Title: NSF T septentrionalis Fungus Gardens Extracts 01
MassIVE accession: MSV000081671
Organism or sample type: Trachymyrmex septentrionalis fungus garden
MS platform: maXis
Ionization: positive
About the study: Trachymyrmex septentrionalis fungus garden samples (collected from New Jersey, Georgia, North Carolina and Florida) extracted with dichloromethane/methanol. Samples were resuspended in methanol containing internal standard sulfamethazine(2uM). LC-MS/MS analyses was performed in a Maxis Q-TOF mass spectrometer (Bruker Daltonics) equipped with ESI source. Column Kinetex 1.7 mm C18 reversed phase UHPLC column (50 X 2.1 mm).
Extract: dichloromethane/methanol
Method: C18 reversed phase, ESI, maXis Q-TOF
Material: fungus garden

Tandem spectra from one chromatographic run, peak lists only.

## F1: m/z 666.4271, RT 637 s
dominant	495.2678,551.3249
intermediate	279.1539,439.2013,496.2651,552.3333
minor	177.1303,220.1767,243.0699,245.1511,275.0655,298.1799,327.3446,346.3127,366.3823,369.3178,433.3040,441.0970,441.2089,485.3647,497.2899,499.4919,523.4711,551.4769,551.5159,553.3365,554.3444,607.4012,608.3894,646.3804,663.3525,663.4451,663.5052,663.6254,664.6480,664.7296

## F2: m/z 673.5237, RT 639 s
dominant	177.0899,337.2340
intermediate	193.1189,265.1779,338.2357,353.2681
minor	178.0803,179.0996,193.0889,193.1785,194.1190,207.2066,234.1759,262.2189,279.2359,291.2071,309.2086,337.4153,341.2533,343.2135,343.7892,345.0268,356.2414,399.2229,425.3246,460.2684,486.2586,497.3864,498.3824,499.3896,551.4954,586.0193,614.1033,635.2208,670.4470,671.5247

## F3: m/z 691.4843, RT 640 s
dominant	565.3437,691.4869
intermediate	327.0789,439.2011,453.2140,566.3599,579.3557
minor	173.1292,200.8549,207.1048,227.0353,233.2260,239.2339,251.0404,252.0527,269.1831,271.1341,282.2440,295.2209,363.1832,377.1996,396.3464,401.9412,409.2177,424.1424,425.2576,453.2759,454.2206,459.3912,503.2874,551.3260,565.3860,567.3517,581.3655,671.3793,689.4561

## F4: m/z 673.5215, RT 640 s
dominant	177.0879,337.2366
intermediate	193.1199,265.1795,670.4946
minor	178.0852,191.1465,217.1100,233.2224,316.1219,336.2966,338.2294,353.2497,372.1572,377.3277,392.3550,401.2129,409.2923,413.3282,426.3334,443.2642,458.5419,497.3789,498.3781,504.3191,518.1938,559.4769,561.4426,575.5276,593.3619,613.4913,629.3726,655.4047,669.4959,671.2488,671.5081

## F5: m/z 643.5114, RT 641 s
dominant	177.0907,193.1223,337.2354
intermediate	194.1216,353.2763,497.3763,498.3878
minor	178.0918,183.0702,209.1528,231.0815,249.1457,255.2061,262.2270,265.1795,283.2677,287.1429,287.2611,326.2783,338.2426,354.2682,378.2019,419.2333,433.1010,433.2531,499.3856,503.2735,505.3400,511.3897,544.0065,589.3344,601.4465,621.4290,627.5645,628.5560,641.6823

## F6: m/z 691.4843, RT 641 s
dominant	327.0780,424.1372,439.2004,453.2196,565.3450,566.3486,579.3536,691.4848
intermediate	283.2598,295.2054,328.0762,360.3133,454.2234,567.3661,577.5073,580.3670,688.4923,689.4362
minor	167.9906,176.9819,305.2836,347.2903,350.1897,361.3246,377.1895,397.1355,441.2030,525.2786,534.4707,548.4583,579.4070,591.5025,591.5632,633.4000,640.4105,679.5731

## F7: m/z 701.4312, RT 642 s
dominant	701.4312
minor	205.1645,217.0546,217.1924,229.0428,239.0982,251.2011,285.0132,290.1581,299.0542,314.1471,325.1052,341.0203,355.0733,359.0280,360.0204,415.0435,416.0542,421.2570,461.2820,489.0610,513.2703,540.4774,541.4708,563.5032,568.3218,569.3439,605.3695,621.2963,625.3890,640.3218,675.9583,680.0735,698.5342,699.4654,699.5704

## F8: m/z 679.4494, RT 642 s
dominant	511.2582,567.3227
intermediate	377.3210,455.1973,495.2708,512.2662,623.3856,676.5539,677.3682
minor	175.1504,178.1134,219.1708,231.2045,243.0925,273.0176,298.2720,312.0590,335.3062,378.3032,396.3240,444.1458,445.2080,478.4304,513.2747,523.4069,526.3729,551.3268,552.3289,564.5151,570.4064,607.3934,608.3866,616.4692,635.3436,677.5336,679.4529

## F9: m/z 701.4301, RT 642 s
dominant	701.4273
minor	211.1336,225.0588,226.0431,252.2435,258.1860,267.0033,283.2240,285.0113,293.2383,298.0840,311.1323,314.2722,351.1623,355.0727,377.2206,391.2007,409.2707,502.2063,505.3242,541.2365,544.0120,566.6915,583.3960,603.5467,607.5394,626.3985,637.4277,646.5185,663.5500,680.4774,685.6850,686.5302,699.4449,699.5449,699.5871

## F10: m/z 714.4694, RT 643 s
dominant	714.4695
minor	194.9905,237.1593,241.1909,292.2200,293.1808,327.0898,332.3525,340.1985,352.3119,363.1724,386.2677,415.2089,444.1806,458.2531,465.2216,469.3816,491.0841,492.2912,502.3402,513.2333,515.2814,523.4774,530.4436,557.2784,577.5135,588.3315,655.3911,656.4066,656.5186,693.4818,694.4973,699.5286,710.4766,711.4259,712.6349

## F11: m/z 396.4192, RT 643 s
dominant	396.4247
minor	227.1250,228.1462,240.2554,256.2618,280.8997,326.3443,338.3471,394.2182,394.3467,394.3994

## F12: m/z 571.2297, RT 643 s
dominant	404.2462
intermediate	405.2574,569.4713
minor	167.9991,169.9872,179.9954,197.1557,218.1327,239.1982,298.3172,299.7055,327.2883,331.2592,354.2935,364.3491,365.1739,375.1970,390.3026,402.2315,403.2353,404.3837,405.9127,406.2435,433.3734,464.9818,467.9765,494.3931,495.4381,499.3341,552.5352,553.5716,554.5076,567.5009,569.0417

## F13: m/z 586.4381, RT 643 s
dominant	474.3146
intermediate	418.2500,475.3171,530.3759
minor	191.1772,205.1935,219.1725,223.0977,226.2064,247.0850,261.1437,272.1661,278.1609,282.1762,302.2497,308.2922,324.2157,338.2178,342.2133,362.1924,363.1885,379.3657,403.3927,419.2540,420.2445,425.2984,460.3109,463.4403,476.3166,477.3244,480.4232,496.3793,531.3823,532.3867,582.8578,584.6026

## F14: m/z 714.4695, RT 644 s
dominant	714.4675
intermediate	474.3131,530.3774,586.4296
minor	246.8585,250.0217,263.2338,300.0644,305.2189,383.2596,413.2411,418.2608,426.2147,427.2650,459.3195,466.2675,471.1997,475.3213,523.4780,523.5081,531.3822,532.3786,534.3964,552.3316,571.3663,577.5221,580.3766,587.4479,587.4796,641.6397,655.3875,656.3858,660.6272,670.1494,711.6376,712.4696

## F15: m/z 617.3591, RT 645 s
dominant	219.1768
intermediate	232.1797,336.1216,338.1151,382.3649,403.1378,600.5513
minor	259.1736,313.1994,339.1299,345.0745,356.1361,440.0169,450.2259,578.5077,615.5710,615.6349

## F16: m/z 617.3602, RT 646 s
dominant	219.1774
intermediate	336.1363,347.0876
minor	205.1536,221.1345,259.1716,287.1669,300.0980,353.1182,354.1305,561.2899,611.2600,614.4886

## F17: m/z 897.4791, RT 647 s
dominant	563.2250,619.2866
intermediate	564.2295,675.3513,676.3615
minor	205.1218,219.1837,249.1271,275.1805,287.1692,393.1476,415.1615,472.2428,514.2354,527.3082,563.0641,565.2309,566.3894,619.4822,620.2908,621.8022,662.2939,675.5058,675.6283,677.3417,678.3516,681.4312,711.2780,731.4028,732.4807,733.4459,767.3413,768.3384,817.5416,823.3907,879.4839

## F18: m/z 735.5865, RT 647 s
dominant	391.2622
intermediate	363.2551,409.2607,521.3919,522.4000,651.5319
minor	180.1198,206.1348,233.1329,237.1229,239.1179,261.1800,269.1371,279.1341,297.1320,315.1545,392.2692,410.0909,411.2684,467.2306,473.3682,476.3752,493.3097,493.4226,541.6125,543.4329,545.2377,554.0021,577.4692,578.4671,593.3698,625.4645,652.5445,653.5390,732.4113

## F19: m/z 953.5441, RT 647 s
dominant	563.2269,619.2912,675.3505
intermediate	415.1697,564.2260,620.2905,676.3630,731.4312,767.3585
minor	268.1243,360.1712,406.1770,416.1860,457.1861,513.2452,514.2541,528.2950,545.2086,565.2203,565.2604,567.2314,615.2061,623.3050,677.3500,678.3719,711.2674,712.2663,729.2904,732.4217,732.5862,733.4127,759.0117,768.3516,816.1611,879.4468,951.6158

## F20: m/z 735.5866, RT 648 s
dominant	391.2578
intermediate	521.3940,732.4292
minor	226.1260,233.1335,251.1530,269.1507,279.1322,303.1408,306.1868,313.0638,327.0663,328.0772,346.2452,387.3640,392.2608,396.4087,409.2599,410.2701,433.2939,454.2069,495.3883,522.4177,539.4093,569.3124,593.3624,594.3923,623.4594,651.5253,652.7590,678.4786,691.4629,693.9973,732.5313,733.4031,735.5878

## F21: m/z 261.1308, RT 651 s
dominant	261.1300
minor	184.0926,192.1036,259.1526

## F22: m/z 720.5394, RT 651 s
dominant	608.4196,720.5397
intermediate	453.2126,705.5019
minor	260.1365,279.0863,283.1383,296.0198,301.1453,315.3150,324.1398,324.2441,327.0773,339.1316,347.2771,372.2588,374.2685,436.2715,437.1483,452.2965,495.2676,496.2990,497.3110,503.3545,548.4030,549.3957,560.3926,562.3976,564.4333,565.4164,579.3501,580.3649,609.4182,610.4138,660.5299,706.4988

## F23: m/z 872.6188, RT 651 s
dominant	872.6248
intermediate	290.1647,316.1578,870.6171
minor	283.1719,285.1491,288.1528,292.2245,297.2553,306.1018,316.1897,323.1077,380.1582,381.1850,381.2443,382.1783,391.2707,429.1401,436.2361,575.4987,639.0723,670.5176,702.9073,713.4633,722.1896,752.3000,759.4833,811.5123,811.5958,812.5964,814.5914,815.6495,817.7131,824.5372,869.4963,870.4667

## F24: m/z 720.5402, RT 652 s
dominant	608.4134,720.5434
intermediate	496.2899,579.3588,609.4238,705.4980,706.5076
minor	175.1115,192.1442,197.0853,215.0395,233.1754,295.2070,300.0723,313.2726,316.2394,321.1680,323.2891,325.2999,327.0766,338.1595,390.2794,395.1375,414.2717,419.3652,454.2173,454.2874,587.4614,610.4272,611.4293,642.4345,703.4786,704.4879,717.5767,717.6502,718.5203

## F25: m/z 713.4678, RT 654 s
dominant	713.4619
minor	257.0580,283.2569,298.1300,300.2908,309.2751,325.2621,374.2996,391.2989,443.2275,474.3529,494.3001,545.1693,548.3657,551.3253,566.3425,567.3388,571.2261,629.3584,641.3729,681.5439,684.5222,692.4854,692.5219,693.4810,711.3771,711.4528

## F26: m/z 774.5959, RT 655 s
dominant	511.3562,774.5993
intermediate	219.1745,293.1979,512.3613
minor	195.1831,222.0801,223.0624,267.0842,276.0971,281.0496,283.0464,285.0085,285.1182,291.2192,294.1917,299.0609,355.0646,356.0774,357.0607,360.0444,467.3768,497.3482,513.3954,555.4195,555.4476,556.4268,594.4064,633.4324,703.5032,704.3900,705.3834,718.5187,718.5634,754.5483,759.5746

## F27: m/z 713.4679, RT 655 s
dominant	713.4716
intermediate	237.0786,258.0407,284.2672,309.2765,461.0459,496.2138,551.3113,567.4589,710.5385
minor	173.1353,349.0950,378.1957,399.1206,419.9875,507.4275,691.2855,692.4794,709.6378,709.7347,710.4891

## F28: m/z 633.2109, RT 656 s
dominant	466.2224
intermediate	340.0802,354.1002,396.1404,410.1580,633.2059
minor	201.1618,203.1421,223.0605,224.0234,233.2263,243.1754,245.1863,248.1531,252.0518,259.1504,260.1596,280.1091,285.0172,287.0057,299.2433,314.0615,317.1911,318.1575,342.1817,355.0953,356.0972,411.1549,430.0797,439.2278,467.2443,468.2339,571.5388,575.5306,630.5569,631.4872

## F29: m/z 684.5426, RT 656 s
dominant	239.0567,669.4062
intermediate	193.0480,221.0485,240.0576,257.0612,431.1418,439.2092,465.2123,466.2419,479.2343,543.2759,557.3091,565.3427,591.3586
minor	178.0574,212.0674,223.0643,295.1193,296.1380,300.2912,328.0800,331.2680,351.3064,354.1132,354.2814,364.1938,381.1433,415.2410,453.2145,495.2679,544.2729,552.3211,557.2755,566.3503,669.4813

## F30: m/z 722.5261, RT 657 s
dominant	705.4987,706.5009,720.5441
intermediate	327.0732,453.2206,496.2860,579.3563,580.3649,608.4078,609.4297,704.4770
minor	234.1460,242.1178,262.1579,268.2213,276.1627,283.2591,288.1193,288.1742,324.1443,339.1635,384.2683,452.3060,495.2758,502.3888,548.4026,562.3950,581.3673,603.5556,607.4023,610.3907,644.5818,647.4250,665.2835,707.4555,707.5190

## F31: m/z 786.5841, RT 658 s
dominant	786.5832
intermediate	784.5697
minor	233.1734,264.0918,281.1013,285.1836,300.1980,307.0758,309.2764,322.1933,336.1460,337.1517,338.1453,413.1785,437.1058,443.3556,486.2799,495.2533,518.1749,552.3848,554.0250,562.3386,586.4255,619.2791,655.3721,663.4459,669.4070,669.4907,674.4510,675.4518,677.4221,678.4459,707.9949,709.3781,728.4880,783.6031

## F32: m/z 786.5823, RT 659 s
dominant	786.5817
minor	179.0365,207.0955,261.1836,279.0949,281.1016,287.1295,290.1332,303.2762,309.2711,309.3220,319.0894,336.1465,337.1475,341.2482,351.2124,352.2178,353.2375,394.2064,405.0150,407.1972,419.2398,422.2672,471.1013,506.3394,620.2770,627.3187,646.3051,674.4599,701.9019,727.4731,728.4780,753.5507,755.9379,783.5787,784.5621

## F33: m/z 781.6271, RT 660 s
dominant	336.1441
intermediate	218.1512,246.1529,290.1367,316.1145,318.1272,354.1567,392.2040
minor	179.0348,220.2097,227.0413,244.1331,248.1781,270.1986,274.1407,275.1540,278.9689,291.1339,304.0172,308.1534,309.1549,309.2747,326.1620,334.1362,337.1642,338.1451,345.1616,355.0826,361.2678,414.7153,448.2628,506.3318,592.4847,702.8612,741.1164,778.5667

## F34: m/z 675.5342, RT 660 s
dominant	675.5309
intermediate	673.5333
minor	251.0358,300.1836,349.1755,358.1960,362.3475,377.3135,395.3427,399.2837,402.2567,406.2666,414.3702,458.1943,499.4418,505.2068,559.1257,561.9722,563.5089,568.3573,571.3900,573.9722,599.5246,602.5346,607.5430,613.5243,614.5338,626.5954,633.4166,633.9927,639.4667,655.5262,672.5162,673.4689

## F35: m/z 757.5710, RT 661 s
dominant	757.5695
minor	192.0706,215.0487,228.0674,261.2484,264.1227,268.9674,271.1133,279.2010,291.2213,410.0228,428.3297,431.2569,432.2393,450.9972,451.3504,515.3848,516.2012,516.3607,525.3223,576.4714,608.2451,627.4807,645.4333,645.4734,646.4430,670.3709,695.5662,699.4542,700.5237,712.3885,713.3818,714.3984,727.4678,754.5578,755.5201

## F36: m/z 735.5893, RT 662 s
dominant	391.2609,521.3967
intermediate	251.1471,392.2674,409.2695,497.2729,498.2876,539.4012,623.4747,652.5441,735.5861
minor	247.2132,253.1347,279.1325,297.1281,297.1545,301.2075,309.2636,335.2657,359.8672,363.2610,380.2466,382.2692,392.2348,493.4056,501.1700,511.3456,516.2407,521.2804,522.4145,541.4255,593.3845,607.3896,651.5316,678.5764,719.4960

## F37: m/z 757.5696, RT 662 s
dominant	757.5722
minor	174.1397,206.0095,215.0429,271.0993,297.1395,301.2238,324.9236,326.9185,330.3141,353.1455,382.1976,391.2941,409.3110,415.2261,429.0879,432.2314,450.4006,479.1544,499.3797,505.0043,516.3802,550.0162,565.4099,575.4376,621.4160,645.4385,645.5043,647.4378,649.4554,672.5516,692.3967,723.5590,737.5103,755.5159,755.7033

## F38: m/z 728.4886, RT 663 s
dominant	728.4826
intermediate	725.4749
minor	264.1281,274.1525,294.9572,332.2917,337.1225,353.1134,364.1761,390.2804,419.2396,420.2560,444.2173,452.3282,475.3452,495.4083,496.2803,550.4904,559.2134,564.4482,565.3694,591.3640,669.3954,685.4285,687.4744,707.5162,708.5271,711.7035,724.5145,725.5264,725.7817,726.4634,726.5546,726.8329

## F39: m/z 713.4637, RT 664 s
dominant	713.4655
minor	181.0432,222.1199,279.1729,302.3055,330.1933,339.0389,411.2628,429.2994,445.2252,447.3006,455.2269,519.3619,521.2885,549.3941,550.4434,551.0941,567.3395,585.2926,585.5098,597.4882,608.4025,649.1112,655.3367,674.4160,692.4770,693.4919,693.5187,696.4727,710.6835,711.4208

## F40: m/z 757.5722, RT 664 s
dominant	757.5718
intermediate	225.0414,257.2216,282.0651,283.2765,287.1458,302.0729,314.2051,331.2108,505.3255,515.3814,645.4434,713.4567,754.5794
minor	195.0023,245.1081,259.2357,280.1483,299.0691,300.0501,341.1581,359.0186,411.2671,415.0410,426.1068,515.3047,516.3585,565.5148,566.5181,603.5277,641.5251,677.5026,679.3892,691.5119,713.5123,740.5457
